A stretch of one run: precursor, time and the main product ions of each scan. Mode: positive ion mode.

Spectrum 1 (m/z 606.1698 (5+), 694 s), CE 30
peakList = [
    (237.0758,100),
    (281.1021,41),
    (221.1385,35),
    (325.1285,29),
    (369.1548,19),
    (238.0793,12),
    (243.1515,12),
    (602.7651,11),
    (413.1805,10),
    (602.9647,10),
    (265.1646,9),
    (753.2029,9),
    (283.1746,7),
    (599.3605,7)
]

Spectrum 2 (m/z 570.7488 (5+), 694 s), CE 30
peakList = [
    (237.0759,100),
    (281.1021,61),
    (221.1386,59),
    (325.1285,47),
    (199.1252,38),
    (369.1548,31),
    (243.1516,24),
    (198.0886,20),
    (355.2629,17),
    (413.1801,16),
    (265.1648,14),
    (238.0793,13),
    (373.2740,12),
    (283.1748,11)
]

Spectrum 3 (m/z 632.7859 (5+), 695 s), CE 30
peakList = [
    (237.0759,100),
    (281.1020,39),
    (221.1386,32),
    (325.1286,24),
    (369.1548,17),
    (629.3810,15),
    (629.1810,14),
    (243.1515,13),
    (238.0792,12),
    (265.1646,8),
    (629.5796,8),
    (413.1801,8),
    (628.9811,8),
    (283.1745,7)
]

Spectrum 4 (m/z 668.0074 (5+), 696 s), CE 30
peakList = [
    (237.0759,100),
    (281.1022,43),
    (325.1287,26),
    (664.4011,23),
    (664.6013,21),
    (369.1550,16),
    (668.0073,16),
    (238.0795,14),
    (243.1517,13),
    (664.2172,9),
    (664.7993,9),
    (265.1649,8),
    (413.1806,8),
    (283.1748,7)
]

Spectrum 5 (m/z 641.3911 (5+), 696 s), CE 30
peakList = [
    (237.0760,100),
    (281.1023,40),
    (221.1387,39),
    (325.1287,28),
    (369.1549,17),
    (637.9835,16),
    (638.1871,16),
    (238.0793,15),
    (243.1517,12),
    (638.3854,10),
    (265.1647,9),
    (637.7909,9),
    (641.3948,9),
    (413.1810,9)
]

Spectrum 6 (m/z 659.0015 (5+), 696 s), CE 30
peakList = [
    (237.0760,100),
    (281.1023,45),
    (325.1288,28),
    (655.5988,24),
    (655.7964,19),
    (369.1552,17),
    (243.1516,15),
    (238.0794,13),
    (265.1648,13),
    (659.0026,12),
    (655.3994,12),
    (413.1806,9),
    (283.1749,8),
    (655.9918,8)
]

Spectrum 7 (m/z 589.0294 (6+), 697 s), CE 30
peakList = [
    (281.1020,100),
    (325.1284,65),
    (369.1546,44),
    (265.1649,26),
    (243.1515,26),
    (413.1809,24),
    (283.1753,18),
    (309.1907,14),
    (251.6646,14),
    (327.2013,13),
    (263.0919,12),
    (282.1057,11),
    (353.2173,11),
    (307.1176,10)
]

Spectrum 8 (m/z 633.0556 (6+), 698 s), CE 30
peakList = [
    (281.1024,100),
    (325.1288,73),
    (369.1550,46),
    (265.1653,31),
    (413.1815,24),
    (283.1750,21),
    (309.1913,19),
    (282.1059,16),
    (327.2014,15),
    (353.2179,15),
    (307.1181,13),
    (326.1326,13),
    (457.2085,13),
    (263.0922,12)
]

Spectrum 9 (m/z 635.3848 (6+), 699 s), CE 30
peakList = [
    (281.1023,100),
    (325.1286,73),
    (369.1547,43),
    (635.3862,39),
    (265.1647,30),
    (413.1813,23),
    (283.1751,22),
    (309.1912,20),
    (282.1056,15),
    (263.0915,14),
    (326.1321,14),
    (327.2016,14),
    (353.2175,13),
    (273.6783,11)
]

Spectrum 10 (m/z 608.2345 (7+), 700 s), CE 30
peakList = [
    (325.1287,100),
    (369.1550,62),
    (413.1815,30),
    (309.1913,29),
    (327.2017,23),
    (353.2175,21),
    (307.1178,19),
    (371.2287,18),
    (326.1323,18),
    (591.3597,17),
    (457.2068,17),
    (397.2431,17),
    (415.2544,17),
    (459.2801,15)
]

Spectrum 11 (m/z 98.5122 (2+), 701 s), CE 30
peakList = [
    (81.0701,100),
    (87.0042,39),
    (79.0547,36),
    (57.9355,32),
    (68.7802,31),
    (72.9378,22),
    (113.9637,20),
    (131.9743,14),
    (116.9723,11),
    (56.9429,9),
    (123.2837,9),
    (187.0208,9),
    (95.5438,9),
    (159.1330,9)
]

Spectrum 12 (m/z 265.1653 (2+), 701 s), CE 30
peakList = [
    (68.7782,100),
    (89.0596,81),
    (95.0857,51),
    (73.0290,50),
    (97.4225,46),
    (167.5685,41),
    (97.4277,39),
    (153.3832,34),
    (200.9955,33),
    (225.3894,32),
    (136.9849,30),
    (77.9202,30),
    (92.3333,30),
    (80.5724,30)
]

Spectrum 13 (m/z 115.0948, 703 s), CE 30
peakList = [
    (67.8974,100),
    (97.4225,36),
    (53.0478,12),
    (72.3312,11),
    (99.9693,11),
    (51.5497,11)
]

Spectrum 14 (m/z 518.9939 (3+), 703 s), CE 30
peakList = [
    (133.0858,100),
    (207.0652,96),
    (110.0362,71),
    (163.0389,51),
    (121.0647,48),
    (177.1120,48),
    (237.0756,34),
    (193.0497,33),
    (221.1383,20),
    (165.0907,18),
    (149.0236,17),
    (124.0807,14),
    (199.1254,12),
    (208.0692,12)
]

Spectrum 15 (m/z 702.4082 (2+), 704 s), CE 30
peakList = [
    (133.0858,100),
    (207.0653,97),
    (110.0362,82),
    (177.1121,44),
    (193.0496,27),
    (163.0389,24),
    (237.0758,24),
    (221.1383,20),
    (102.0675,20),
    (149.0234,20),
    (702.4091,17),
    (117.0909,16),
    (281.1020,15),
    (124.0806,12)
]

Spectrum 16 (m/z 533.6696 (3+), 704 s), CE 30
peakList = [
    (133.0858,100),
    (207.0652,86),
    (177.1123,42),
    (163.0388,42),
    (121.0647,34),
    (221.1382,21),
    (193.0497,16),
    (149.0234,16),
    (165.0908,13),
    (199.1250,12),
    (124.0807,12),
    (110.5380,11),
    (146.0939,11),
    (208.0684,11)
]

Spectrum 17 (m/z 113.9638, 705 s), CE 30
peakList = [
    (67.8753,100),
    (97.4257,46),
    (61.1969,12),
    (110.5796,11),
    (108.4145,10),
    (67.9911,10),
    (60.0716,10),
    (59.2036,9)
]

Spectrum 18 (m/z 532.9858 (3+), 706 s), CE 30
peakList = [
    (207.0653,100),
    (133.0858,69),
    (110.0362,59),
    (163.0389,39),
    (177.1121,33),
    (193.0495,20),
    (149.0233,16),
    (281.1024,13),
    (199.1253,11),
    (221.1379,11),
    (237.0754,11),
    (208.0688,11),
    (124.0806,10),
    (121.0647,9)
]

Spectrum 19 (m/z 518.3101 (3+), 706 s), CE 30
peakList = [
    (207.0652,100),
    (133.0858,87),
    (110.0362,77),
    (163.0389,47),
    (177.1119,39),
    (193.0496,34),
    (237.0759,22),
    (149.0235,18),
    (281.1015,15),
    (121.0650,15),
    (221.1386,15),
    (124.0808,12),
    (325.1278,12),
    (665.4234,11)
]

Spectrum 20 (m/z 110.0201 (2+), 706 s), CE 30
peakList = [
    (97.4281,100),
    (97.4212,90),
    (87.4739,34),
    (74.8496,25)
]

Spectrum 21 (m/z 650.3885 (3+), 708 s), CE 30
peakList = [
    (193.0495,100),
    (237.0758,91),
    (177.1121,90),
    (149.0234,56),
    (207.0653,55),
    (281.1021,46),
    (221.1385,38),
    (325.1284,29),
    (199.1251,25),
    (176.0755,22),
    (146.0937,20),
    (369.1550,20),
    (163.0389,18),
    (168.1068,16)
]

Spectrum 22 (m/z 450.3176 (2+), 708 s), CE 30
peakList = [
    (89.0597,100),
    (133.0858,62),
    (117.0910,39),
    (110.0359,33),
    (97.4275,31),
    (433.3334,27),
    (87.0442,22),
    (177.1121,20),
    (73.0289,18),
    (379.2990,15),
    (650.4298,15),
    (221.1385,15),
    (415.3210,15),
    (397.3117,13)
]

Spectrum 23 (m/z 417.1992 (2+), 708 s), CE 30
peakList = [
    (206.0574,100),
    (325.1281,24),
    (206.5590,21),
    (184.0441,19),
    (303.1151,17),
    (89.0597,13),
    (385.0918,7),
    (325.6296,7),
    (399.3268,6),
    (429.1178,5),
    (133.0857,5),
    (184.5457,4),
    (193.0493,4),
    (473.1444,4)
]

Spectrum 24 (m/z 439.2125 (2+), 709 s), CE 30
peakList = [
    (206.0576,100),
    (206.5594,23),
    (325.1287,22),
    (184.0443,22),
    (347.1415,17),
    (89.0598,17),
    (385.0917,10),
    (325.6304,8),
    (133.0859,7),
    (429.1185,7),
    (347.6431,6),
    (355.6544,6),
    (193.0496,6),
    (333.6419,5)
]

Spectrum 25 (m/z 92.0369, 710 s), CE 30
peakList = [
    (52.0188,100),
    (89.0020,89),
    (59.9307,23),
    (64.8096,16)
]

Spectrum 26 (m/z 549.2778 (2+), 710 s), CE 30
peakList = [
    (193.0494,100),
    (89.0597,65),
    (110.0362,56),
    (237.0757,48),
    (133.0858,39),
    (149.0233,38),
    (385.0916,33),
    (429.1179,30),
    (206.0574,20),
    (435.7381,17),
    (177.1120,15),
    (87.0441,15),
    (427.2253,11),
    (88.0231,10)
]

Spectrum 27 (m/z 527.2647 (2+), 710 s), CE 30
peakList = [
    (193.0495,100),
    (89.0597,79),
    (110.0362,64),
    (133.0859,48),
    (237.0757,45),
    (149.0234,38),
    (385.0914,31),
    (206.0575,29),
    (429.1183,22),
    (87.0441,20),
    (73.0288,18),
    (413.7254,17),
    (177.1121,16),
    (405.2117,13)
]

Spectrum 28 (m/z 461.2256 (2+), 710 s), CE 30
peakList = [
    (206.0574,100),
    (184.0441,24),
    (89.0597,24),
    (206.5591,22),
    (347.1413,20),
    (385.0917,12),
    (369.1544,12),
    (325.1282,11),
    (133.0858,10),
    (355.6543,8),
    (429.1178,8),
    (193.0493,7),
    (347.6428,6),
    (473.1455,6)
]

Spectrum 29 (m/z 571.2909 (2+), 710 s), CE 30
peakList = [
    (193.0496,100),
    (89.0598,71),
    (110.0362,57),
    (237.0759,48),
    (133.0859,46),
    (429.1182,43),
    (149.0235,38),
    (385.0918,36),
    (206.0576,33),
    (87.0442,17),
    (177.1122,16),
    (457.7517,16),
    (553.7724,14),
    (88.0232,11)
]

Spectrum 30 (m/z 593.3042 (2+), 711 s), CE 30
peakList = [
    (89.0598,100),
    (193.0496,100),
    (133.0859,72),
    (110.0363,66),
    (429.1181,52),
    (237.0759,50),
    (385.0917,44),
    (149.0235,38),
    (206.0576,34),
    (177.1122,28),
    (87.0442,27),
    (88.0232,15),
    (575.7859,14),
    (303.1704,14)
]

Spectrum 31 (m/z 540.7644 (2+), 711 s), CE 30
peakList = [
    (193.0496,100),
    (89.0598,87),
    (110.0363,75),
    (206.0575,53),
    (133.0859,53),
    (237.0759,52),
    (149.0234,44),
    (429.1182,28),
    (385.0920,24),
    (177.1122,21),
    (87.0442,20),
    (184.0442,16),
    (88.0232,15),
    (206.5592,12)
]

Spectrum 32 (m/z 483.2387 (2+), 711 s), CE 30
peakList = [
    (206.0575,100),
    (89.0598,32),
    (184.0442,24),
    (206.5591,23),
    (117.0910,22),
    (369.1546,18),
    (133.0858,15),
    (385.0916,14),
    (347.1414,14),
    (377.6680,10),
    (391.1669,10),
    (429.1186,9),
    (175.1328,9),
    (193.0494,8)
]

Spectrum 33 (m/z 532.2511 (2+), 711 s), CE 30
peakList = [
    (206.0574,100),
    (89.0597,79),
    (193.0494,53),
    (133.0858,48),
    (110.0362,39),
    (184.0442,34),
    (237.0758,27),
    (149.0234,25),
    (206.5590,22),
    (385.0915,19),
    (429.1176,19),
    (177.1121,18),
    (87.0442,17),
    (88.0232,13)
]

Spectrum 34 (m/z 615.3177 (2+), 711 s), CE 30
peakList = [
    (89.0597,100),
    (193.0495,84),
    (133.0858,73),
    (110.0362,60),
    (429.1178,56),
    (206.0574,49),
    (237.0757,45),
    (149.0233,38),
    (385.0914,37),
    (177.1120,30),
    (87.0441,29),
    (184.0442,16),
    (88.0232,15),
    (597.7985,13)
]

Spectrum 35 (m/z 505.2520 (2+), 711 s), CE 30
peakList = [
    (206.0575,100),
    (89.0598,34),
    (184.0443,24),
    (206.5592,22),
    (133.0859,19),
    (385.0920,15),
    (391.1678,14),
    (369.1548,11),
    (399.6812,11),
    (193.0495,10),
    (473.1440,9),
    (429.1181,8),
    (347.1418,8),
    (377.6680,8)
]

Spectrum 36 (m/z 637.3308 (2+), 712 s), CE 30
peakList = [
    (89.0597,100),
    (133.0858,77),
    (193.0495,73),
    (110.0362,59),
    (206.0575,53),
    (429.1179,50),
    (237.0758,37),
    (385.0916,36),
    (149.0234,34),
    (177.1120,31),
    (184.0442,19),
    (102.0675,15),
    (88.0231,14),
    (281.1020,12)
]

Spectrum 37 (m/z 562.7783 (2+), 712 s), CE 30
peakList = [
    (206.0574,100),
    (89.0597,84),
    (133.0858,53),
    (193.0495,46),
    (110.0362,34),
    (184.0442,33),
    (385.0913,24),
    (177.1120,22),
    (149.0233,22),
    (87.0442,20),
    (206.5592,20),
    (237.0757,18),
    (429.1179,18),
    (473.1432,10)
]

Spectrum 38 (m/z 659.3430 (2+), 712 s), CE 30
peakList = [
    (133.0858,100),
    (193.0494,75),
    (206.0574,69),
    (110.0362,64),
    (429.1179,59),
    (177.1120,40),
    (385.0916,39),
    (237.0757,38),
    (149.0233,37),
    (184.0442,25),
    (102.0675,19),
    (221.1385,17),
    (473.1440,15),
    (124.0806,15)
]

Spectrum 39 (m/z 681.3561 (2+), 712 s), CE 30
peakList = [
    (133.0858,100),
    (193.0495,67),
    (206.0575,62),
    (429.1180,59),
    (110.0362,58),
    (177.1121,43),
    (385.0916,41),
    (237.0758,35),
    (149.0234,34),
    (184.0442,21),
    (102.0675,18),
    (221.1385,18),
    (473.1439,15),
    (206.5591,14)
]

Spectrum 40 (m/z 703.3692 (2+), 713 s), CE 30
peakList = [
    (133.0859,100),
    (206.0577,68),
    (193.0497,63),
    (429.1183,56),
    (110.0363,54),
    (177.1122,42),
    (385.0919,39),
    (149.0235,37),
    (237.0760,34),
    (184.0444,25),
    (221.1386,20),
    (102.0676,18),
    (473.1445,17),
    (206.5593,16)
]

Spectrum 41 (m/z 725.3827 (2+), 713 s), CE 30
peakList = [
    (133.0859,100),
    (206.0576,70),
    (193.0496,66),
    (429.1183,59),
    (110.0363,49),
    (177.1122,45),
    (385.0919,44),
    (149.0235,34),
    (237.0760,32),
    (184.0444,22),
    (221.1387,21),
    (473.1445,19),
    (102.0676,18),
    (206.5593,14)
]

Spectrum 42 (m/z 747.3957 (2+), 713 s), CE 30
peakList = [
    (133.0859,100),
    (193.0496,75),
    (206.0576,69),
    (429.1184,64),
    (110.0363,53),
    (385.0919,53),
    (149.0235,44),
    (177.1122,41),
    (237.0760,37),
    (184.0443,29),
    (221.1387,19),
    (747.3951,19),
    (473.1447,18),
    (206.5594,15)
]

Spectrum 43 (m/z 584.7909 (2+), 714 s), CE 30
peakList = [
    (206.0574,100),
    (89.0597,94),
    (133.0858,66),
    (184.0442,35),
    (110.0362,29),
    (177.1121,27),
    (193.0495,26),
    (87.0441,25),
    (206.5590,20),
    (385.0916,16),
    (149.0234,14),
    (162.0311,12),
    (102.0675,12),
    (429.1178,11)
]

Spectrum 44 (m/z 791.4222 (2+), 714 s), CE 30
peakList = [
    (133.0859,100),
    (206.0577,77),
    (193.0496,56),
    (429.1184,48),
    (177.1122,44),
    (385.0920,44),
    (110.0363,41),
    (149.0235,32),
    (184.0444,30),
    (237.0761,26),
    (791.4229,21),
    (473.1446,21),
    (221.1387,20),
    (206.5593,20)
]

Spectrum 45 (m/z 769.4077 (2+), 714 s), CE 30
peakList = [
    (133.0860,100),
    (206.0577,97),
    (193.0497,63),
    (385.0920,45),
    (429.1184,45),
    (177.1122,42),
    (110.0363,42),
    (184.0444,33),
    (149.0235,32),
    (237.0761,27),
    (206.5594,24),
    (473.1443,21),
    (221.1387,18),
    (117.0911,14)
]

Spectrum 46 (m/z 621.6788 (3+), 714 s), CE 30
peakList = [
    (206.0576,100),
    (133.0859,57),
    (193.0497,48),
    (184.0444,32),
    (177.1122,27),
    (385.0922,27),
    (149.0235,24),
    (206.5592,23),
    (429.1184,23),
    (237.0761,21),
    (221.1387,13),
    (473.1445,11),
    (162.0312,10),
    (199.1255,8)
]

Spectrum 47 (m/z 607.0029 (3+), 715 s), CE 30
peakList = [
    (206.0576,100),
    (133.0859,53),
    (193.0496,38),
    (184.0444,33),
    (177.1122,26),
    (206.5593,23),
    (385.0921,23),
    (149.0235,20),
    (429.1186,18),
    (237.0761,16),
    (221.1386,12),
    (162.0313,11),
    (473.1451,10),
    (199.1254,7)
]

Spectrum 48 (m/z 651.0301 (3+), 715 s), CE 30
peakList = [
    (206.0576,100),
    (193.0497,35),
    (184.0444,30),
    (177.1122,28),
    (206.5593,25),
    (385.0921,23),
    (429.1184,20),
    (237.0760,17),
    (149.0235,16),
    (221.1387,14),
    (162.0313,12),
    (473.1446,11),
    (199.1253,9),
    (281.1023,8)
]

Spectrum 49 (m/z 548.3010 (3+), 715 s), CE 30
peakList = [
    (206.0576,100),
    (133.0859,36),
    (184.0443,29),
    (206.5593,25),
    (177.1122,16),
    (385.0921,15),
    (193.0497,13),
    (162.0314,9),
    (473.1445,9),
    (429.1185,8),
    (149.0235,7),
    (221.1388,7),
    (184.5461,7),
    (369.1549,5)
]

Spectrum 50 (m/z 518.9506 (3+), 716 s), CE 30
peakList = [
    (206.0577,100),
    (133.0860,31),
    (184.0444,28),
    (206.5593,23),
    (193.0497,17),
    (385.0922,16),
    (177.1123,13),
    (110.0362,10),
    (162.0313,9),
    (473.1443,9),
    (149.0236,8),
    (429.1187,7),
    (184.5461,7),
    (386.0954,6)
]

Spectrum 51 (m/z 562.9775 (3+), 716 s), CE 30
peakList = [
    (206.0574,100),
    (133.0858,35),
    (184.0442,28),
    (206.5591,22),
    (193.0495,17),
    (385.0918,16),
    (177.1121,15),
    (149.0233,12),
    (162.0312,9),
    (473.1441,8),
    (429.1178,8),
    (221.1383,7),
    (237.0756,7),
    (184.5459,6)
]

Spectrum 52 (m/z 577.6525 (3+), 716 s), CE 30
peakList = [
    (206.0575,100),
    (133.0859,42),
    (184.0442,31),
    (206.5592,22),
    (177.1122,20),
    (193.0496,20),
    (385.0921,17),
    (149.0234,12),
    (429.1184,10),
    (221.1384,9),
    (473.1443,9),
    (162.0313,8),
    (184.5460,8),
    (237.0761,6)
]

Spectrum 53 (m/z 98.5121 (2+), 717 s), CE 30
peakList = [
    (81.0701,100),
    (67.8739,60),
    (72.9377,48),
    (57.9353,46),
    (87.0039,41),
    (113.9637,39),
    (131.9741,34),
    (79.0544,32),
    (56.9426,20),
    (88.0045,19),
    (67.8778,19),
    (90.9476,18),
    (55.0548,17),
    (96.0093,15)
]

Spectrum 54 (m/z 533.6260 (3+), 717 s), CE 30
peakList = [
    (206.0574,100),
    (133.0858,41),
    (184.0442,31),
    (206.5590,27),
    (177.1120,18),
    (193.0495,16),
    (385.0914,14),
    (162.0312,10),
    (149.0232,9),
    (473.1437,8),
    (429.1192,8),
    (207.0626,8),
    (221.1387,7),
    (237.0754,6)
]

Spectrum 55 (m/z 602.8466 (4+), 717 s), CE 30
peakList = [
    (206.0575,100),
    (184.0442,28),
    (177.1121,27),
    (206.5591,23),
    (193.0495,22),
    (385.0919,15),
    (221.1385,14),
    (199.1252,9),
    (429.1179,8),
    (473.1443,8),
    (237.0757,7),
    (281.1023,6),
    (325.1275,5),
    (184.5460,5)
]

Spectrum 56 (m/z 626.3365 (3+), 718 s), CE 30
peakList = [
    (206.0576,100),
    (133.0860,71),
    (177.1123,36),
    (184.0444,31),
    (193.0496,29),
    (206.5594,24),
    (149.0235,18),
    (221.1387,18),
    (385.0924,17),
    (237.0758,14),
    (429.1191,13),
    (199.1252,11),
    (162.0312,11),
    (281.1028,10)
]

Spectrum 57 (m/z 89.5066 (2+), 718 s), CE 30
peakList = [
    (113.9637,100),
    (87.0041,90),
    (131.9741,65),
    (72.9376,27),
    (98.5120,22),
    (96.0093,19),
    (108.9582,16),
    (154.9902,14),
    (77.9990,6),
    (115.9638,6),
    (55.9350,5),
    (87.5054,5),
    (75.4963,5),
    (88.0042,5)
]

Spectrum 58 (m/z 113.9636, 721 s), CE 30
peakList = [
    (68.3106,100),
    (97.4230,68),
    (63.3509,31),
    (57.5675,30),
    (97.4285,29),
    (62.9505,27),
    (59.9047,26),
    (79.5763,25),
    (76.5516,25),
    (83.9537,25),
    (51.3369,24),
    (58.5603,23)
]

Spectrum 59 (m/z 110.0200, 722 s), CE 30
peakList = [
    (97.4273,100),
    (68.7803,98),
    (62.2706,97),
    (88.0653,96)
]

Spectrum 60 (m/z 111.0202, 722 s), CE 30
peakList = [
    (97.4237,100),
    (66.0453,18),
    (103.2430,18),
    (63.3548,18)
]

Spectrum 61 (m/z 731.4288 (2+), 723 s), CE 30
peakList = [
    (133.0859,100),
    (206.0576,72),
    (110.0363,67),
    (193.0496,62),
    (177.1122,46),
    (149.0235,38),
    (237.0760,36),
    (184.0443,27),
    (102.0676,26),
    (206.5593,20),
    (385.0921,19),
    (302.0789,18),
    (221.1386,18),
    (124.0807,18)
]

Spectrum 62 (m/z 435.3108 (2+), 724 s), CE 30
peakList = [
    (117.0910,100),
    (89.0598,85),
    (133.0858,58),
    (371.2274,26),
    (175.1328,25),
    (620.4238,23),
    (118.0863,21),
    (678.4631,20),
    (177.1122,19),
    (206.0576,18),
    (87.0444,16),
    (110.0364,14),
    (562.3796,12),
    (69.5865,11)
]

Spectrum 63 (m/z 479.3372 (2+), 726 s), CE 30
peakList = [
    (89.0597,100),
    (117.0909,85),
    (133.0858,57),
    (206.0568,30),
    (110.0362,29),
    (479.3415,23),
    (87.0440,22),
    (708.4708,21),
    (175.1331,20),
    (177.1120,16),
    (123.0550,15),
    (101.0597,14),
    (650.4274,13),
    (193.0498,12)
]

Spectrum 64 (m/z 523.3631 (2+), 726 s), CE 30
peakList = [
    (89.0598,100),
    (133.0859,65),
    (117.0911,56),
    (206.0578,55),
    (87.0442,29),
    (110.0363,25),
    (184.0441,22),
    (177.1120,22),
    (73.0288,21),
    (193.0495,21),
    (175.1332,19),
    (101.0597,15),
    (206.5593,13),
    (796.5245,11)
]

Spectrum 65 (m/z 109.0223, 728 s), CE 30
peakList = [
    (68.6249,100),
    (97.4255,92),
    (68.6211,80),
    (61.1363,40),
    (84.4550,40),
    (95.5008,33),
    (55.0724,32),
    (55.2209,31),
    (71.3281,29)
]

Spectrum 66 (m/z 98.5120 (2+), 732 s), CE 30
peakList = [
    (72.9375,100),
    (87.0041,99),
    (81.0702,90),
    (57.9354,78),
    (67.9638,74),
    (113.9638,66),
    (90.9477,42),
    (131.9743,42),
    (56.9428,37),
    (98.5121,31),
    (97.0097,26),
    (116.9714,24),
    (96.0093,20),
    (88.0044,18)
]

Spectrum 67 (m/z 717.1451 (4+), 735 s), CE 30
peakList = [
    (302.0789,100),
    (206.0576,72),
    (237.0760,37),
    (302.5804,37),
    (385.0920,30),
    (221.1385,20),
    (206.5593,20),
    (429.1183,18),
    (621.1611,14),
    (281.1022,14),
    (577.1349,14),
    (950.1859,13),
    (199.1252,11),
    (712.8918,10)
]

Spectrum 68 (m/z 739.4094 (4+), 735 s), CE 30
peakList = [
    (302.0787,100),
    (206.0575,80),
    (237.0759,47),
    (385.0919,41),
    (302.5805,39),
    (221.1387,27),
    (429.1181,24),
    (281.1016,20),
    (206.5591,18),
    (577.1341,15),
    (621.1607,14),
    (325.1286,13),
    (398.0999,11),
    (734.9067,10)
]

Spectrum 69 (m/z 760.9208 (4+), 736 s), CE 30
peakList = [
    (302.0787,100),
    (237.0759,54),
    (385.0919,43),
    (302.5805,36),
    (221.1385,33),
    (429.1183,29),
    (281.1018,26),
    (577.1352,18),
    (399.1061,17),
    (325.1283,15),
    (621.1610,15),
    (280.0651,14),
    (473.1444,14),
    (243.1507,14)
]

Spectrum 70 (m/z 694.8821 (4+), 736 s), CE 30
peakList = [
    (302.0786,100),
    (193.0495,72),
    (206.0574,65),
    (302.5802,35),
    (237.0758,28),
    (385.0917,27),
    (429.1180,16),
    (221.1385,16),
    (206.5592,14),
    (577.1341,13),
    (281.1018,11),
    (621.1594,11),
    (199.1254,11),
    (280.0649,10)
]

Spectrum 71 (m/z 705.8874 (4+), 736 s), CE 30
peakList = [
    (302.0786,100),
    (206.0575,66),
    (302.5804,33),
    (237.0759,30),
    (385.0917,27),
    (221.1385,19),
    (206.5591,15),
    (429.1181,15),
    (281.1016,13),
    (577.1337,12),
    (621.1606,12),
    (280.0652,11),
    (935.5105,11),
    (199.1251,10)
]

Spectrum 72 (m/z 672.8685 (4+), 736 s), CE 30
peakList = [
    (302.0787,100),
    (206.0575,60),
    (193.0495,57),
    (302.5804,35),
    (385.0918,22),
    (237.0759,20),
    (221.1386,16),
    (206.5591,15),
    (280.0656,12),
    (429.1183,12),
    (577.1343,11),
    (281.1020,11),
    (199.1252,9),
    (621.1607,8)
]

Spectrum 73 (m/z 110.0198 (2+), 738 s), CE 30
peakList = [
    (68.1970,100),
    (97.4270,47),
    (97.4214,19),
    (193.1215,19),
    (53.6350,16),
    (56.3288,15),
    (107.5617,14)
]

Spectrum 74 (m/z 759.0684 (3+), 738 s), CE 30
peakList = [
    (193.0497,100),
    (302.0789,100),
    (206.0577,63),
    (237.0760,41),
    (385.0920,33),
    (177.1122,32),
    (302.5806,28),
    (184.0444,26),
    (621.1606,22),
    (577.1343,19),
    (429.1185,19),
    (206.5595,15),
    (221.1387,15),
    (281.1022,14)
]

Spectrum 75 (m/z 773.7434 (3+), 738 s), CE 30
peakList = [
    (302.0787,100),
    (193.0495,95),
    (206.0575,63),
    (237.0759,43),
    (302.5805,35),
    (177.1121,35),
    (385.0917,33),
    (621.1608,23),
    (184.0443,22),
    (577.1349,19),
    (429.1182,19),
    (221.1385,18),
    (281.1021,17),
    (206.5590,15)
]

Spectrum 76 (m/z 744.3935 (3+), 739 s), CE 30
peakList = [
    (302.0787,100),
    (193.0496,84),
    (206.0577,55),
    (237.0759,36),
    (302.5806,31),
    (385.0919,30),
    (177.1122,28),
    (184.0443,22),
    (429.1185,19),
    (621.1603,17),
    (577.1345,16),
    (281.1023,12),
    (206.5591,12),
    (221.1385,11)
]

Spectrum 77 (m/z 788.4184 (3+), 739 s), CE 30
peakList = [
    (193.0497,100),
    (302.0789,81),
    (206.0577,66),
    (237.0760,50),
    (177.1123,40),
    (385.0921,36),
    (302.5804,26),
    (184.0445,23),
    (429.1186,23),
    (621.1624,22),
    (577.1337,19),
    (221.1389,18),
    (281.1023,18),
    (206.5591,16)
]

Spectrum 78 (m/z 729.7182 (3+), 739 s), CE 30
peakList = [
    (302.0786,100),
    (193.0495,71),
    (206.0574,61),
    (302.5804,37),
    (177.1121,31),
    (237.0759,30),
    (385.0916,26),
    (184.0441,22),
    (429.1179,16),
    (221.1386,15),
    (621.1611,15),
    (206.5592,14),
    (577.1343,13),
    (281.1019,12)
]

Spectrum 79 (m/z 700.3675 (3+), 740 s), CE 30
peakList = [
    (302.0785,100),
    (193.0495,90),
    (237.0758,77),
    (149.0233,53),
    (206.0575,52),
    (302.5804,35),
    (385.0916,32),
    (177.1121,29),
    (429.1180,27),
    (665.1865,25),
    (184.0442,21),
    (621.1606,20),
    (473.1436,17),
    (577.1340,15)
]

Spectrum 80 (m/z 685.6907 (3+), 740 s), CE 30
peakList = [
    (302.0788,100),
    (193.0496,57),
    (206.0576,52),
    (149.0235,33),
    (302.5804,28),
    (177.1122,27),
    (237.0761,21),
    (385.0919,19),
    (184.0444,17),
    (221.1386,14),
    (206.5593,12),
    (429.1186,12),
    (577.1355,11),
    (280.0656,10)
]

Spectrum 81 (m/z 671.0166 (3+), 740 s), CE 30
peakList = [
    (302.0788,100),
    (193.0496,54),
    (206.0577,50),
    (302.5806,35),
    (149.0235,29),
    (177.1122,24),
    (237.0760,20),
    (385.0917,20),
    (184.0443,19),
    (206.5592,13),
    (221.1386,13),
    (577.1350,12),
    (280.0656,11),
    (429.1180,10)
]

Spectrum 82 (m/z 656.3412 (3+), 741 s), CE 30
peakList = [
    (302.0786,100),
    (193.0495,58),
    (206.0576,53),
    (149.0234,33),
    (302.5804,32),
    (177.1121,25),
    (184.0442,21),
    (385.0918,18),
    (237.0758,18),
    (206.5591,14),
    (280.0653,12),
    (429.1186,11),
    (221.1385,10),
    (577.1351,10)
]

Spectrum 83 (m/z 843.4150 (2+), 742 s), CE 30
peakList = [
    (302.0788,100),
    (193.0496,99),
    (133.0859,94),
    (149.0234,80),
    (206.0576,54),
    (621.1602,47),
    (237.0759,42),
    (177.1121,38),
    (302.5805,36),
    (577.1337,30),
    (385.0920,30),
    (843.4149,27),
    (184.0441,21),
    (665.1880,20)
]

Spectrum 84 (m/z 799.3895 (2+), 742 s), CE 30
peakList = [
    (193.0496,100),
    (302.0787,82),
    (149.0235,76),
    (133.0859,75),
    (206.0577,47),
    (621.1605,39),
    (237.0760,39),
    (385.0920,30),
    (110.0363,29),
    (177.1122,27),
    (577.1345,26),
    (302.5804,25),
    (184.0443,18),
    (429.1184,18)
]

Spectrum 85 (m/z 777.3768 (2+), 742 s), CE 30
peakList = [
    (193.0496,100),
    (302.0787,72),
    (149.0235,72),
    (133.0859,72),
    (206.0576,48),
    (621.1602,41),
    (237.0759,40),
    (110.0363,31),
    (385.0920,30),
    (177.1122,27),
    (577.1343,27),
    (184.0442,21),
    (302.5804,20),
    (429.1187,17)
]

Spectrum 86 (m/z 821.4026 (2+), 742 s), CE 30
peakList = [
    (302.0788,100),
    (193.0496,84),
    (133.0859,76),
    (149.0235,66),
    (206.0576,48),
    (177.1122,33),
    (237.0760,31),
    (621.1603,28),
    (385.0919,28),
    (302.5805,27),
    (577.1341,25),
    (821.4028,19),
    (184.0443,16),
    (812.8924,16)
]

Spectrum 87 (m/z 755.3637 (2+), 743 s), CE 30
peakList = [
    (193.0496,100),
    (302.0787,90),
    (133.0859,72),
    (149.0234,70),
    (206.0575,50),
    (237.0759,38),
    (621.1604,38),
    (110.0362,34),
    (385.0919,31),
    (177.1121,27),
    (302.5804,26),
    (577.1342,25),
    (184.0442,21),
    (429.1181,18)
]

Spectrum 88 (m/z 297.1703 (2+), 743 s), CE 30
peakList = [
    (166.0862,100),
    (180.1018,80),
    (234.6284,49),
    (126.0913,46),
    (154.0757,39),
    (131.0729,19),
    (303.1703,17),
    (125.0836,16),
    (124.0756,13),
    (344.1723,12),
    (343.1652,12),
    (172.0862,11),
    (235.1300,11),
    (280.2633,9)
]

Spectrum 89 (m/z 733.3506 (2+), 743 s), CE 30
peakList = [
    (193.0495,100),
    (302.0787,87),
    (149.0234,70),
    (133.0858,65),
    (206.0575,56),
    (237.0758,40),
    (621.1603,35),
    (110.0362,32),
    (385.0919,32),
    (177.1121,25),
    (302.5805,23),
    (577.1341,23),
    (184.0443,22),
    (715.8334,17)
]

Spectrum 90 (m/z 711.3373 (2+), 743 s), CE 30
peakList = [
    (302.0784,100),
    (193.0494,99),
    (133.0857,66),
    (149.0233,60),
    (206.0574,55),
    (237.0757,40),
    (385.0914,32),
    (110.0361,30),
    (621.1596,29),
    (302.5801,25),
    (177.1120,23),
    (577.1338,22),
    (184.0440,21),
    (429.1179,20)
]

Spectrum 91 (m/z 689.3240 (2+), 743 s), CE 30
peakList = [
    (193.0494,100),
    (302.0785,71),
    (149.0233,61),
    (133.0858,50),
    (206.0574,50),
    (237.0757,36),
    (110.0361,29),
    (385.0914,28),
    (621.1599,21),
    (302.5801,19),
    (184.0442,19),
    (177.1120,18),
    (577.1335,17),
    (429.1180,16)
]

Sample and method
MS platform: Thermo Scientific Q Exactive Plus
